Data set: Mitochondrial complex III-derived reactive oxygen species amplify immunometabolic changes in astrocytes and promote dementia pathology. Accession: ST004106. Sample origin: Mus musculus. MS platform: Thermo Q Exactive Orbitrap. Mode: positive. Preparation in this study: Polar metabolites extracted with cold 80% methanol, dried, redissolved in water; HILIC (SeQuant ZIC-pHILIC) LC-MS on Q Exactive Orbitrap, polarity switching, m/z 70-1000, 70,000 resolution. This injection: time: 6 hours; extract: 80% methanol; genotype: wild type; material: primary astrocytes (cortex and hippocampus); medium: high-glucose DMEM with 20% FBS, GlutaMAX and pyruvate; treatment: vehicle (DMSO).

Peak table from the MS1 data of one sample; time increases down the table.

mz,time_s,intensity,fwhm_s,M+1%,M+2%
281.078,584,4.1e5,11,-,-
203.139,584,3.1e5,25,-,-
300.592,584,2.9e5,9,42,-
181.569,584,2.5e5,11,-,-
365.780,584,1.7e5,7,-,-
446.158,584,1.6e5,12,-,-
264.118,584,1.5e5,6,-,-
426.624,584,1.4e5,8,-,-
725.240,584,1.4e5,4,-,-
460.141,584,1.3e5,13,-,-
381.095,584,1.3e5,8,-,-
374.638,584,1.3e5,7,-,-
427.623,584,1.2e5,7,-,-
542.132,584,1.0e5,7,41,-
275.134,584,9.9e4,9,-,-
467.144,584,9.8e4,7,-,-
361.086,584,9.6e4,9,-,-
252.589,584,7.6e4,5,-,-
262.072,585,3.7e5,8,-,-
358.456,585,3.0e5,11,70,-
440.134,585,2.8e5,7,42,-
370.110,585,2.7e5,7,50,-
70.021,585,2.3e5,12,-,-
280.745,585,1.8e5,9,-,-
754.286,585,1.7e5,7,-,-
231.573,585,1.6e5,12,-,-
366.446,585,1.5e5,5,-,-
286.139,585,1.5e5,8,-,-
71.072,585,1.3e5,5,-,-
444.157,585,1.0e5,15,-,-
573.158,585,9.9e4,9,-,-
631.211,585,8.7e4,11,-,-
568.684,587,3.0e5,15,67,-
503.189,587,2.7e5,13,59,-
600.177,587,2.5e5,7,21,-
207.081,587,1.5e5,8,-,-
277.083,587,1.2e5,15,-,-
597.202,588,4.3e5,11,-,-
284.106,588,3.8e5,12,-,-
554.171,588,3.5e5,11,55,46
